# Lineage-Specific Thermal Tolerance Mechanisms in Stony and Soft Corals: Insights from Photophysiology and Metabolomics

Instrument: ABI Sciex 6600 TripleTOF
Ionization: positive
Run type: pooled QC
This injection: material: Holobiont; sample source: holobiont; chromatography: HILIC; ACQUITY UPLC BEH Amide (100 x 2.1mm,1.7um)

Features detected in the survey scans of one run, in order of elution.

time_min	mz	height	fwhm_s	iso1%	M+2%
5.92	245.185	5.5e6	4	-	-
5.92	200.093	1.5e6	8	-	-
5.93	300.192	1.3e7	3	11	-
5.93	130.050	5.2e6	5	-	-
5.93	183.113	2.4e6	3	-	-
5.93	113.071	2.4e6	15	-	-
5.93	201.123	2.3e6	3	-	-
5.93	154.084	2.2e6	19	-	-
5.93	171.113	1.9e6	3	-	-
5.93	73.076	1.6e6	21	-	-
5.93	367.014	1.5e6	4	-	-
5.93	179.074	1.1e6	13	-	-
5.95	192.112	5.1e6	15	-	-
5.95	311.047	3.2e6	6	-	-
5.95	161.082	2.3e6	18	-	-
5.95	162.067	1.9e6	10	-	-
5.95	144.066	1.9e6	10	-	-
5.95	217.155	1.8e6	3	-	-
5.95	166.051	1.8e6	3	-	-
5.95	192.138	1.6e6	11	-	-
5.95	186.087	1.6e6	3	-	-
5.95	182.092	1.5e6	9	-	-
5.95	192.069	1.2e6	4	-	-
5.95	116.071	9.9e5	10	-	-
5.95	153.077	9.8e5	11	-	-
5.96	100.051	5.2e6	6	-	-
5.96	214.144	3.9e6	6	-	-
5.96	149.082	2.6e6	20	-	-
5.96	175.098	2.0e6	44	-	-
5.96	157.061	1.9e6	5	-	-
5.96	200.103	1.4e6	3	-	-
5.96	154.061	1.3e6	8	-	-
5.96	116.046	1.2e6	8	-	-
5.96	140.093	1.1e6	13	-	-
5.96	140.082	1.0e6	11	-	-
5.96	177.114	9.7e5	13	-	-
5.97	174.076	7.4e6	3	-	-
5.97	128.071	3.6e6	10	-	-
5.97	159.113	3.4e6	7	-	-
5.97	174.087	2.6e6	5	-	-
5.97	177.066	2.0e6	11	-	-
5.97	100.112	1.7e6	7	-	-
5.97	132.066	1.3e6	7	-	-
5.97	101.079	1.2e6	8	-	-
5.98	148.097	1.2e7	6	7	-
5.98	87.055	3.3e6	14	-	-
5.98	665.266	2.2e6	15	41	-
5.98	679.282	2.2e6	9	-	-
5.98	216.123	1.9e6	6	-	-
5.98	86.060	1.4e6	13	-	-
5.98	98.060	1.4e6	13	-	-
5.98	383.145	1.4e6	9	-	-
5.98	97.040	1.2e6	11	-	-
5.98	177.077	1.2e6	13	-	-
5.98	138.103	9.8e5	13	-	-
5.98	158.165	9.8e5	13	-	-
5.99	381.079	1.4e7	3	-	-
5.99	365.105	1.3e7	3	13	-
5.99	83.060	8.6e6	21	-	-
5.99	171.076	5.8e6	17	-	-
5.99	82.065	5.6e6	9	-	-
5.99	122.071	5.5e6	18	-	-
5.99	200.032	5.4e6	9	-	-
5.99	110.071	5.4e6	18	-	-
5.99	131.129	5.1e6	16	-	-
5.99	111.067	3.7e6	19	-	-
5.99	120.056	2.9e6	18	-	-
5.99	188.128	2.9e6	15	-	-
5.99	88.076	2.8e6	15	-	-
5.99	193.120	2.6e6	15	-	-
5.99	90.055	2.3e6	4	-	-
5.99	160.106	2.0e6	9	-	-
5.99	144.982	1.6e6	13	-	-
5.99	181.099	1.3e6	6	-	-
5.99	112.051	1.3e6	13	-	-
5.99	130.086	1.3e6	10	-	-
5.99	121.089	1.3e6	3	-	-
5.99	200.128	9.9e5	7	-	-
5.99	165.077	9.7e5	11	-	-
6.00	190.144	5.4e6	7	-	-
6.00	184.058	3.2e6	13	-	-
6.00	134.071	2.6e6	19	-	-
6.00	125.071	2.2e6	15	-	-
6.00	201.088	1.5e6	9	-	-
6.00	415.171	1.5e6	9	-	-
6.00	123.067	1.3e6	12	-	-
6.00	158.071	1.3e6	11	-	-
6.00	178.109	1.2e6	13	-	-
6.00	176.082	1.1e6	12	-	-
6.01	125.082	3.3e6	26	-	-
6.01	177.087	3.1e6	11	-	-
6.01	173.082	1.8e6	20	-	-
6.01	235.129	1.2e6	5	-	-
6.01	151.035	1.2e6	8	-	-
6.01	178.097	9.6e5	8	-	-
6.02	275.124	4.7e6	4	-	-
6.02	176.092	3.0e6	14	-	-
6.02	150.078	2.0e6	17	-	-
6.02	439.111	2.0e6	6	-	-
6.02	303.191	1.7e6	4	-	-
6.02	185.082	1.5e6	12	-	-
6.02	159.067	1.3e6	13	-	-
6.02	161.094	1.1e6	11	-	-
6.02	453.127	1.1e6	6	-	-
6.03	192.114	4.8e6	11	-	-
6.03	112.062	4.8e6	13	-	-
6.03	359.181	3.4e6	5	20	-
6.03	160.108	2.7e6	3	-	-
6.03	192.108	1.8e6	13	-	-
6.03	127.073	1.8e6	11	-	-
6.03	85.040	1.7e6	12	-	-
6.03	91.050	1.5e6	10	-	-
6.03	397.160	1.2e6	5	-	-
6.03	554.235	1.2e6	9	-	-
6.03	137.082	1.1e6	15	-	-
6.03	384.176	1.1e6	6	-	-
6.05	118.086	7.1e6	16	-	-
6.05	99.055	6.9e6	14	-	-
6.05	96.056	4.7e6	18	-	-
6.05	84.056	4.0e6	19	-	-
6.05	117.066	3.9e6	5	-	-
6.05	204.087	3.8e6	4	-	-
6.05	108.056	3.8e6	28	-	-
6.05	111.055	2.8e6	14	-	-
6.05	135.067	2.6e6	13	-	-
6.05	114.066	1.7e6	13	-	-
6.05	85.051	1.5e6	11	-	-
6.05	138.066	1.4e6	12	-	-
6.05	126.066	1.3e6	13	-	-
6.05	175.108	1.2e6	3	-	-
6.06	134.081	1.4e7	3	-	-
6.06	126.077	8.0e6	4	-	-
6.06	186.112	4.2e6	4	-	-
6.06	216.098	2.8e6	3	-	-
6.06	250.129	1.8e6	6	-	-
6.06	136.062	1.3e6	13	-	-
6.06	217.129	1.1e6	3	-	-
6.07	170.118	6.6e6	4	-	-
6.07	222.133	5.1e6	4	-	-
6.07	198.149	3.4e6	6	-	-
6.07	144.077	1.2e6	6	-	-
6.07	115.050	1.2e6	13	-	-
6.07	144.927	1.2e6	11	-	-
6.07	240.063	1.2e6	3	-	-
6.07	152.082	1.0e6	9	-	-
6.08	229.155	1.3e7	4	14	-
6.08	184.097	6.9e6	3	-	-
6.08	204.123	3.5e6	5	-	-
6.08	186.077	1.3e6	15	-	-
6.09	203.105	1.4e7	3	-	-
6.09	142.086	4.8e6	3	-	-
6.09	206.139	2.5e6	4	-	-
6.09	156.102	1.9e6	3	-	-
6.09	317.134	1.9e6	3	-	-
6.09	196.097	1.8e6	5	-	-
6.09	338.181	1.3e6	3	-	-
6.09	189.113	1.0e6	13	-	-
6.10	246.071	4.8e6	4	-	-
6.10	328.074	2.1e6	4	-	-
6.10	237.146	1.6e6	3	-	-
6.10	286.064	1.4e6	3	-	-
6.10	262.145	1.0e6	3	-	-
6.11	104.071	2.4e6	3	-	-
6.11	258.131	1.3e6	3	-	-
6.11	172.133	1.3e6	4	-	-
6.12	214.105	2.2e6	8	-	-
6.12	189.123	1.4e6	3	-	-
6.13	184.133	3.6e6	4	-	-
6.14	208.938	5.4e6	9	-	-
6.14	252.928	1.3e6	8	-	-
6.14	382.879	1.2e6	8	-	-
6.14	236.922	1.1e6	8	-	-
6.16	241.155	1.3e7	5	17	-
6.16	182.079	8.6e6	8	-	-
6.16	275.914	2.4e6	9	-	-
6.16	553.814	2.4e6	7	-	-
6.16	1122.625	2.2e6	8	57	-
6.16	132.077	1.8e6	9	-	-
6.16	276.914	1.3e6	8	-	-
6.16	398.887	1.2e6	7	-	-
6.16	354.895	1.0e6	8	-	-
6.16	146.019	9.8e5	7	-	-
6.16	1047.686	9.8e5	7	-	-
6.17	976.667	1.1e7	7	-	-
6.17	817.721	8.5e6	7	17	-
6.17	822.741	7.7e6	8	-	-
6.17	231.170	7.1e6	4	14	-
6.17	1016.659	5.6e6	7	42	62
6.17	1082.632	5.4e6	7	12	-
6.17	1029.649	3.9e6	8	-	-
6.17	1049.646	3.1e6	8	-	-
6.17	845.758	3.1e6	7	-	-
6.17	866.729	3.0e6	7	-	-
6.17	804.761	2.7e6	7	-	-
6.17	1188.595	2.6e6	8	-	-
6.17	773.757	2.4e6	6	-	-
6.17	341.885	2.1e6	9	-	-
6.17	381.878	2.1e6	8	-	-
6.17	1102.628	2.0e6	7	-	-
6.17	732.256	2.0e6	6	-	-
6.17	529.853	2.0e6	7	33	-
6.17	888.712	1.7e6	4	-	-
6.17	1007.667	1.7e6	9	-	-
6.17	1155.611	1.7e6	8	-	-
6.17	73.197	1.6e6	7	-	-
6.17	844.723	1.6e6	7	-	-
6.17	1100.667	1.3e6	9	-	-
6.17	924.187	1.2e6	6	-	-
6.17	766.744	1.1e6	7	-	-
6.17	709.784	1.1e6	8	-	-
6.17	827.240	1.1e6	8	-	-
6.17	956.688	1.1e6	7	-	-
6.17	84.971	1.0e6	7	-	-
6.17	516.974	1.0e6	12	-	-
6.18	650.845	1.3e7	6	23	-
6.18	674.806	1.1e7	6	34	11
6.18	731.753	8.7e6	7	16	-
6.18	822.782	8.0e6	4	18	-
6.18	795.739	7.8e6	6	12	-
6.18	756.809	7.7e6	5	31	-
6.18	784.737	7.7e6	6	-	-
6.18	780.769	7.5e6	6	43	27
6.18	848.720	6.9e6	7	13	-
6.18	77.969	4.9e6	7	-	-
6.18	932.703	4.9e6	7	20	-
6.18	519.824	4.7e6	5	-	-
6.18	753.747	4.4e6	7	19	-
6.18	965.677	4.1e6	6	-	-
6.18	846.744	4.1e6	6	-	-
6.18	886.733	4.0e6	5	-	-
6.18	901.702	3.9e6	7	-	-
6.18	660.964	3.9e6	4	-	-
6.18	923.684	3.8e6	7	-	-
6.18	784.977	3.1e6	3	-	-
6.18	815.748	3.0e6	6	-	-
6.18	880.823	2.8e6	3	-	-
6.18	712.258	2.7e6	6	53	-
6.18	864.750	2.7e6	5	-	-
6.18	824.759	2.3e6	6	-	-
6.18	992.698	2.3e6	5	-	-
6.18	904.783	2.2e6	3	-	-
6.18	804.731	2.2e6	7	-	-
6.18	964.687	2.2e6	4	-	-
6.18	1034.711	2.0e6	4	-	-
6.18	1058.671	1.9e6	5	-	-
6.18	689.776	1.8e6	7	-	-
6.18	860.212	1.7e6	5	-	-
6.18	241.975	1.7e6	4	-	-
6.18	896.853	1.7e6	3	-	-
6.18	278.944	1.7e6	5	-	-
6.18	553.312	1.6e6	5	-	-
6.18	931.703	1.5e6	5	-	-
6.18	868.730	1.5e6	5	-	-
6.18	871.204	1.3e6	7	-	-
6.18	891.206	1.3e6	7	70	-
6.18	857.739	1.2e6	7	-	-
6.18	794.749	1.2e6	4	-	-
6.18	302.905	1.1e6	3	-	-
6.18	172.980	1.0e6	5	-	-
6.18	974.694	9.9e5	7	-	-
6.19	634.814	1.5e7	6	12	-
6.19	515.008	1.5e7	4	14	-
6.19	620.972	1.4e7	4	15	-
6.19	740.778	1.4e7	5	14	-
6.19	708.887	1.3e7	4	17	-
6.19	750.897	1.2e7	4	16	-
6.19	726.936	1.2e7	3	17	-
6.19	578.961	1.2e7	5	11	-
6.19	716.817	1.1e7	5	15	-
6.19	572.807	1.0e7	5	6	-
6.19	774.858	1.0e7	5	17	-
6.19	732.848	9.2e6	5	21	-
6.19	684.925	7.9e6	5	-	-
6.19	702.975	7.6e6	4	15	-
6.19	832.900	7.4e6	3	15	-
6.19	646.794	7.2e6	3	-	-
6.19	798.819	6.9e6	4	12	-
6.19	790.889	6.9e6	4	13	-
6.19	808.939	5.9e6	3	-	-
6.19	719.772	5.9e6	3	54	-
6.19	687.796	5.8e6	3	-	-
6.19	856.861	5.6e6	4	-	-
6.19	666.791	5.5e6	4	31	-
6.19	943.688	5.2e6	7	14	-
6.19	890.703	5.0e6	7	18	-
6.19	499.828	4.8e6	5	-	-
6.19	928.745	4.7e6	3	-	-
6.19	707.792	4.7e6	3	-	-
6.19	814.850	4.2e6	5	-	-
6.19	858.722	4.0e6	3	-	-
6.19	760.773	4.0e6	3	-	-
6.19	593.809	3.9e6	5	-	-
6.19	597.011	3.9e6	3	-	-
6.19	766.928	3.8e6	4	-	-
6.19	390.994	3.7e6	4	-	-
6.19	752.758	3.7e6	5	-	-
6.19	466.842	3.5e6	5	-	-
6.19	606.294	3.4e6	4	53	-
6.19	254.983	3.4e6	5	-	-
6.19	952.706	3.3e6	3	-	-
6.19	728.797	3.1e6	3	-	-
6.19	872.892	3.0e6	3	-	-
6.19	472.997	2.9e6	4	-	-
6.19	769.798	2.8e6	3	-	-
6.19	581.831	2.8e6	3	-	-
6.19	996.667	2.7e6	7	-	-
6.19	862.772	2.7e6	5	60	-
6.19	914.902	2.5e6	3	-	-
6.19	838.811	2.5e6	5	-	-
6.19	921.711	2.4e6	5	-	-
6.19	748.793	2.4e6	3	-	-
6.19	793.763	2.4e6	7	-	-
6.19	358.892	2.3e6	7	-	-
6.19	626.290	2.2e6	6	82	-
6.19	765.241	2.2e6	5	118	-
6.19	890.942	2.2e6	3	-	-
6.19	210.956	2.1e6	6	-	-
6.19	622.833	2.1e6	3	-	-
6.19	235.921	1.9e6	9	-	-
6.19	911.703	1.9e6	4	-	-
6.19	930.725	1.9e6	5	-	-
6.19	938.863	1.9e6	4	-	-
6.19	825.735	1.9e6	3	-	-
6.19	1005.690	1.7e6	5	-	-
6.19	647.296	1.7e6	3	-	-
6.19	540.830	1.7e6	3	-	-
6.19	639.873	1.6e6	3	-	-
6.19	148.993	1.5e6	6	-	-
6.19	796.240	1.5e6	5	62	-
6.19	1070.652	1.5e6	5	-	-
6.19	994.703	1.5e6	5	-	-
6.19	984.683	1.5e6	3	-	-
6.19	908.744	1.4e6	6	-	-
6.19	751.775	1.4e6	7	-	-
6.19	1036.692	1.4e6	5	-	-
6.19	679.014	1.4e6	3	-	-
6.19	742.968	1.3e6	3	-	-
6.19	906.763	1.3e6	5	-	-
6.19	944.190	1.2e6	5	57	-
6.19	718.796	1.2e6	5	-	-
6.19	835.756	1.2e6	7	-	-
6.19	836.741	1.1e6	3	-	-
6.19	1140.677	1.1e6	4	-	-
6.19	384.908	1.1e6	5	-	-
6.19	1078.680	1.1e6	7	-	-
6.19	877.747	9.9e5	7	-	-
6.20	711.757	1.4e7	6	10	-
6.20	678.771	1.3e7	7	10	-
6.20	837.723	8.8e6	6	10	-
6.20	594.802	5.9e6	6	-	-
6.20	147.115	4.8e6	6	-	-
6.20	806.729	4.8e6	7	-	-
6.20	859.711	4.7e6	7	-	-
6.20	742.756	4.3e6	7	-	-
6.20	541.819	3.0e6	4	-	-
6.20	805.738	2.9e6	5	-	-
6.20	679.274	2.4e6	7	50	-
6.20	878.718	2.1e6	3	56	-
6.20	168.099	2.1e6	3	-	-
6.20	899.727	2.1e6	5	-	-
6.20	818.223	2.1e6	5	-	-
6.20	838.226	2.0e6	6	-	-
6.20	583.811	2.0e6	4	-	-
6.20	487.843	2.0e6	8	-	-
6.20	762.766	1.8e6	6	-	-
6.20	1164.635	1.7e6	5	-	-
6.20	109.026	1.6e6	3	-	-
6.20	941.720	1.6e6	6	-	-
6.20	972.706	1.5e6	3	-	-
6.20	573.308	1.5e6	4	43	-
6.20	849.222	1.4e6	6	-	-
6.20	900.716	1.4e6	6	-	-
6.20	1037.665	1.3e6	5	104	-
6.20	963.704	1.1e6	6	-	-
6.20	400.903	1.0e6	7	-	-
6.21	826.739	5.3e6	7	-	-
6.21	636.792	4.0e6	7	-	-
6.21	659.276	2.8e6	6	128	-
6.21	912.693	2.6e6	8	-	-
6.21	1135.614	1.7e6	8	-	-
6.21	785.240	1.6e6	3	94	-
6.21	910.723	1.6e6	8	-	-
6.21	424.865	1.6e6	7	-	-
6.21	614.811	1.4e6	7	-	-
6.21	955.186	1.3e6	7	163	-
6.21	342.886	1.3e6	8	-	-
6.21	966.177	1.1e6	7	-	-
6.21	802.780	1.0e6	6	-	-
6.21	647.781	9.9e5	9	-	-
6.22	168.946	1.2e7	9	-	-
6.22	314.903	3.9e6	9	-	-
6.22	344.984	2.7e6	10	-	-
6.22	146.130	1.7e6	6	-	-
6.22	530.829	1.3e6	7	-	-
6.22	420.867	1.3e6	9	-	-
6.22	950.740	1.2e6	6	-	-
6.22	188.068	1.1e6	3	-	-
6.22	488.843	1.1e6	8	-	-
6.25	176.128	9.8e6	5	7	-
6.25	132.102	5.1e6	2	-	-
